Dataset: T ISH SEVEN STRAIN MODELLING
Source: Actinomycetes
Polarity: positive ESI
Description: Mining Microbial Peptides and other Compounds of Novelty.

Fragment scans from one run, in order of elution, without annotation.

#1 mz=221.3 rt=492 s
strong (>30%): 196.6 202.0 221.3
medium (5-30%): 73.6 73.6 83.0 87.4 196.5 196.6 196.7 196.7 201.9 202.1
weak (<5%): 61.9 64.0 73.6 82.6 86.2 87.4 110.0 110.9 118.1 162.5 197.4 202.2 221.2 221.3 221.3

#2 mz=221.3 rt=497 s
strong (>30%): 196.6 202.0 221.3
medium (5-30%): 73.6 73.6 83.0 87.4 196.5 196.6 196.7 196.7 201.9 202.1 221.3
weak (<5%): 50.9 81.2 87.4 89.9 109.0 109.3 129.2 162.2 183.5 196.6 202.0 202.2

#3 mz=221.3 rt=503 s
strong (>30%): 196.6 202.0 221.3
medium (5-30%): 73.6 73.6 83.0 87.4 196.5 196.6 196.7 196.7 201.9 202.1
weak (<5%): 70.9 73.6 87.4 87.4 89.9 101.9 108.1 137.6 140.5 196.6 198.8 200.8 202.8 213.2 221.3

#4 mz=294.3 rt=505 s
strong (>30%): 196.6 202.0 221.3 294.3
medium (5-30%): 87.4 196.5 196.7
weak (<5%): 83.0 87.4 117.0 128.5 137.9 183.5 212.5 262.2 278.5 289.1

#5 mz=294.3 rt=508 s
strong (>30%): 196.6 202.0 221.3 294.3
medium (5-30%): 83.0 87.4 196.5 196.7
weak (<5%): 95.5 140.5 161.9 183.5

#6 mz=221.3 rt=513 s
strong (>30%): 196.6 202.0 221.3
medium (5-30%): 73.6 83.0 87.4 196.5 196.6 196.7 196.7 201.9 202.1 221.3
weak (<5%): 53.0 53.0 68.1 73.6 73.6 77.9 87.4 87.4 120.9 138.1 140.5 153.9 160.2 200.1 208.9

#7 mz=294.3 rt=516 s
strong (>30%): 196.6 202.0 221.3 294.3
medium (5-30%): 73.6 83.0 87.4 196.5 196.7 201.9
weak (<5%): 77.3 138.0 182.9 183.6 234.3 264.5

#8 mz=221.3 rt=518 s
strong (>30%): 196.6 202.0 221.3
medium (5-30%): 73.6 73.6 83.0 87.4 196.5 196.6 196.7 201.9 202.1
weak (<5%): 58.5 87.4 87.9 89.9 103.2 114.1 140.9 142.9 145.7 147.7 182.1 182.8 183.5 196.7 196.7 221.3

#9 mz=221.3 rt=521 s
strong (>30%): 196.6 202.0 221.3
medium (5-30%): 73.6 83.0 87.4 196.5 196.5 196.6 196.7 196.7 201.9 202.1
weak (<5%): 51.0 54.0 57.1 69.0 73.6 75.9 78.0 87.4 128.0 183.5 193.9 196.5 196.7 196.7 201.8

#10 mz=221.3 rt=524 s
strong (>30%): 196.6 202.0 221.3
medium (5-30%): 73.6 83.0 87.4 196.5 196.7 201.9
weak (<5%): 52.0 56.9 68.1 89.9 99.9 124.0 147.2 183.5

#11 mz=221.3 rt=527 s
strong (>30%): 196.6 202.0 221.3
medium (5-30%): 73.6 83.0 87.4 196.5 196.6 196.7 196.7 201.9 202.1
weak (<5%): 57.0 64.9 73.6 87.4 87.4 87.4 110.8 130.8 162.8 183.6 196.6 197.2 198.0 201.8 214.9

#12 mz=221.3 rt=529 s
strong (>30%): 196.6 202.0 221.3
medium (5-30%): 73.6 83.0 87.4 196.5 196.7
weak (<5%): 76.2 132.1 140.5 149.3 169.9 183.6

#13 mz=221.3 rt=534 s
strong (>30%): 196.6 202.0 221.3
medium (5-30%): 73.6 83.0 87.4 196.5 196.6 196.7 196.7 201.9 202.1
weak (<5%): 57.0 68.1 78.2 84.9 87.4 91.6 140.0 140.6 157.1 177.7 183.6 196.5 204.3 221.3 221.3

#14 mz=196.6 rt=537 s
strong (>30%): 55.3 73.6 196.6 196.7
medium (5-30%): 63.5 83.0 87.4 87.4 87.4 100.9 123.9 129.5 140.0 140.4 141.8 166.0 183.0 183.6 196.5 196.6 196.6 196.7

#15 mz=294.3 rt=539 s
strong (>30%): 196.6 202.0 221.3 294.3
medium (5-30%): 73.6 83.0 87.4 196.5 196.7
weak (<5%): 71.1 74.8 76.9 111.9 125.2 138.0 147.0 223.6

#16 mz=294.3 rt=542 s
strong (>30%): 196.6 202.0 221.3 294.3
medium (5-30%): 73.6 83.0 87.4 196.5 196.7
weak (<5%): 98.0 103.1 125.0 142.9 158.0 180.0 238.2

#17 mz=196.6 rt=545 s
strong (>30%): 55.3 73.6 196.5 196.6 196.7
medium (5-30%): 69.1 83.0 87.4 90.0 98.4 183.4

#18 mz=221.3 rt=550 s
strong (>30%): 196.6 202.0 221.3
medium (5-30%): 73.6 83.0 87.4 196.5 196.7 202.1
weak (<5%): 51.0 64.1 86.0 87.0 139.0 145.0 152.4 183.6 208.1 215.7

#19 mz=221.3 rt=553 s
strong (>30%): 196.6 202.0 221.3
medium (5-30%): 73.6 83.0 87.4 196.5 196.6 196.7 201.9 202.1
weak (<5%): 70.1 73.9 89.2 89.9 124.0 129.1 155.1 164.7 183.7 196.5 196.5 196.7 196.7 200.8 201.8 221.1 221.2

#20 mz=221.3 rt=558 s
strong (>30%): 196.6 202.0 221.3
medium (5-30%): 73.6 83.0 87.4 196.5 196.7 201.9
weak (<5%): 69.1 88.0 94.1 107.2 183.1 188.8 198.0 202.4

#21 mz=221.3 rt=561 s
strong (>30%): 196.6 202.0 221.3
medium (5-30%): 73.6 73.6 83.0 87.4 196.5 196.6 196.7 196.7 201.9 202.1
weak (<5%): 51.3 68.6 73.4 86.1 87.4 95.0 103.3 109.1 117.5 119.8 140.5 182.8 196.7 199.0

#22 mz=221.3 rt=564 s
strong (>30%): 196.6 202.0 221.3
medium (5-30%): 73.6 73.6 83.0 87.4 196.5 196.6 196.7 196.7 201.9 202.1
weak (<5%): 53.8 57.2 69.7 87.4 87.4 104.9 105.1 140.1 148.1 165.0 180.6 183.6 196.4 201.9 202.2

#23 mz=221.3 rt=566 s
strong (>30%): 196.6 202.0 221.3
medium (5-30%): 73.6 73.6 83.0 87.4 196.5 196.6 196.7 196.7 201.9 202.1
weak (<5%): 63.1 78.6 87.0 87.4 92.1 112.0 138.0 139.1 183.3 196.3 196.6 196.7

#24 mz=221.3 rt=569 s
strong (>30%): 196.6 202.0 221.3
medium (5-30%): 73.6 83.0 87.4 196.5 196.6 196.7 196.7 201.9 202.1
weak (<5%): 66.0 68.0 72.8 73.6 74.7 86.6 87.4 87.4 90.0 179.4 182.8 183.3 183.5 196.8 202.0 202.0

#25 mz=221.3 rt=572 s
strong (>30%): 196.6 202.0 221.3
medium (5-30%): 73.6 87.4 196.5 196.7
weak (<5%): 67.1 78.9 83.0 96.0 120.0 128.0 142.1 183.5 196.2

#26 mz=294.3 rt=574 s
strong (>30%): 196.6 202.0 221.3 294.3
medium (5-30%): 73.6 83.0 87.4 196.5 196.7
weak (<5%): 113.9 183.6 222.3

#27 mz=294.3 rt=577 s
strong (>30%): 196.6 202.0 221.3 294.3
medium (5-30%): 73.6 83.0 87.4 196.5 196.6 196.7 196.7 201.9 202.1
weak (<5%): 112.0 127.1 140.5 176.4 181.3 183.6 188.8 196.5 196.5 196.6 196.7 196.8

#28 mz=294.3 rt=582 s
strong (>30%): 196.6 202.0 221.3 294.3
medium (5-30%): 73.6 83.0 87.4 196.5 196.7
weak (<5%): 70.9 87.4 183.6 193.9 221.8 246.9 267.0

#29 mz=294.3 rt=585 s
strong (>30%): 196.6 202.0 221.3 294.3
medium (5-30%): 73.6 83.0 87.4 196.5 196.7 201.9 202.1
weak (<5%): 76.5 102.1 149.2 163.4 170.1 182.8 183.6 202.3 208.9 241.2 294.0 294.3

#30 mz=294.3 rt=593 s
strong (>30%): 202.0 221.3 294.3
medium (5-30%): 73.6 83.0 87.4 196.5 196.6 196.7
weak (<5%): 91.1 104.0 182.9 183.6 248.7 268.9 294.2

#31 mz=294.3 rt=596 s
strong (>30%): 196.6 202.0 221.3 294.3
medium (5-30%): 73.6 83.0 87.4 196.5 196.7
weak (<5%): 90.0 115.0 138.0 161.2 180.9 183.5 217.2 233.2

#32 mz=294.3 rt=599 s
strong (>30%): 196.6 202.0 221.3 294.3
medium (5-30%): 73.6 83.0 87.4 196.5 196.6 196.7 196.7 201.9 202.1 294.3
weak (<5%): 80.5 87.4 87.4 89.9 90.0 92.8 137.3 140.2 148.0 166.2 168.3 175.4 196.6 197.0

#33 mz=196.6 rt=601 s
strong (>30%): 55.3 73.6 196.6 196.7
medium (5-30%): 70.9 73.6 83.0 87.4 87.4 87.4 96.6 102.9 138.0 146.0 158.1 183.6 190.0 196.5 196.5 196.5 196.6 196.7 196.7

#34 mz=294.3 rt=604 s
strong (>30%): 196.6 202.0 221.3 294.3
medium (5-30%): 83.0 87.4 196.5 196.6 196.7 196.7 201.9 202.1 294.3
weak (<5%): 73.9 81.8 87.4 87.4 89.9 100.6 159.9 182.9 183.5 183.6 196.5 196.5 221.3 249.9 294.2

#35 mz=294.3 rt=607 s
strong (>30%): 196.6 202.0 221.3 294.3
medium (5-30%): 73.6 83.0 87.4 196.5 196.7
weak (<5%): 90.0 183.5 205.8

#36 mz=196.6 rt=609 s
strong (>30%): 55.3 73.6 196.5 196.6 196.7
medium (5-30%): 56.1 73.6 83.0 87.2 87.4 87.4 87.4 87.4 111.0 135.0 138.0 175.1 183.6 191.3 196.6 196.7 196.7

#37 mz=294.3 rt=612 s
strong (>30%): 196.6 202.0 221.3 294.3
medium (5-30%): 73.6 83.0 87.4 196.5 196.7 201.9
weak (<5%): 88.6 89.9 125.2 141.3 146.4 183.6 201.6

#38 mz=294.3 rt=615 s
strong (>30%): 196.6 202.0 221.3 294.3
medium (5-30%): 196.5 196.7
weak (<5%): 73.6 82.6 83.0 87.4 110.2 183.7 186.9 192.2 196.7 213.1

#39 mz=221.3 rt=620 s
strong (>30%): 196.6 202.0 221.3
medium (5-30%): 73.6 83.0 87.4 196.5 196.7
weak (<5%): 124.2 134.8 182.8 196.5

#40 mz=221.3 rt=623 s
strong (>30%): 196.6 202.0 221.3
medium (5-30%): 73.6 87.4 196.5 196.7
weak (<5%): 50.0 58.1 83.0 140.6 149.4 182.2 216.0

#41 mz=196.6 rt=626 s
strong (>30%): 55.3 73.6 196.5 196.6 196.6 196.7
medium (5-30%): 55.0 71.2 73.6 73.6 83.0 87.4 87.4 87.4 90.0 104.3 111.1 111.9 114.0 182.9 183.6 196.5 196.7 196.8

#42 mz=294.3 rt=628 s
strong (>30%): 196.6 202.0 221.3 294.3
medium (5-30%): 73.6 83.0 87.4 196.5 196.7
weak (<5%): 92.3 140.5 183.5 206.9 240.2

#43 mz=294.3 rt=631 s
strong (>30%): 196.6 202.0 221.3 294.3
medium (5-30%): 73.6 83.0 87.4 196.5 196.7
weak (<5%): 89.9 130.6 144.0 153.6 195.2 223.0 294.4

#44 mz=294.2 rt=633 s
strong (>30%): 196.6 202.0 221.3 294.3
medium (5-30%): 73.6 87.4 196.5 196.7
weak (<5%): 80.1 83.0 85.1 118.1 127.5 130.1 183.6 208.0

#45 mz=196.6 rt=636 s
strong (>30%): 55.3 73.6 73.6 196.5 196.6 196.7
medium (5-30%): 73.6 76.0 83.0 87.4 87.4 87.4 108.9 111.9 129.2 157.9 170.7 183.5 183.6 196.5 196.6 196.7

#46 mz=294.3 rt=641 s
strong (>30%): 196.6 202.0 221.3 294.3
medium (5-30%): 83.0 87.4 196.5 196.6 196.7 196.7 201.9 202.1 294.3
weak (<5%): 85.0 87.4 88.8 90.0 97.0 109.8 135.9 151.1 168.4 183.6 196.5 196.7 221.3 277.9 294.4

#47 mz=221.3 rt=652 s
strong (>30%): 196.6 202.0 221.3
medium (5-30%): 73.6 83.0 87.4 196.5 196.6 196.7 201.9 202.1
weak (<5%): 52.1 74.4 79.9 83.0 87.4 87.4 91.0 123.8 135.3 153.1 169.8 195.9 196.5 196.7 196.7 196.7 202.2

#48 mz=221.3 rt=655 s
strong (>30%): 196.6 202.0 221.3
medium (5-30%): 73.6 83.0 87.4 196.5 196.6 196.7 196.7 201.9 202.1
weak (<5%): 59.0 60.0 84.1 87.4 87.4 87.4 87.4 93.0 108.3 124.0 161.0 167.0 183.6 196.5 196.6 202.0

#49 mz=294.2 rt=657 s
strong (>30%): 196.6 202.0 221.3 294.3
medium (5-30%): 73.6 83.0 87.4 196.5 196.6 196.7 196.7 201.9 202.1 294.3
weak (<5%): 73.6 76.9 87.4 87.4 110.6 123.1 142.5 183.6 196.5 218.1 222.4 282.3 294.2 294.3

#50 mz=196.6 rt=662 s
strong (>30%): 55.3 73.6 196.5 196.6 196.7
medium (5-30%): 53.1 83.0 87.4 90.9 114.8 117.0 160.1 183.6

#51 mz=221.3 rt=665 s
strong (>30%): 196.6 202.0 221.3
medium (5-30%): 73.6 83.0 87.4 196.5 196.7
weak (<5%): 59.1 64.5 87.0 138.0 152.1 160.0 168.0 183.6
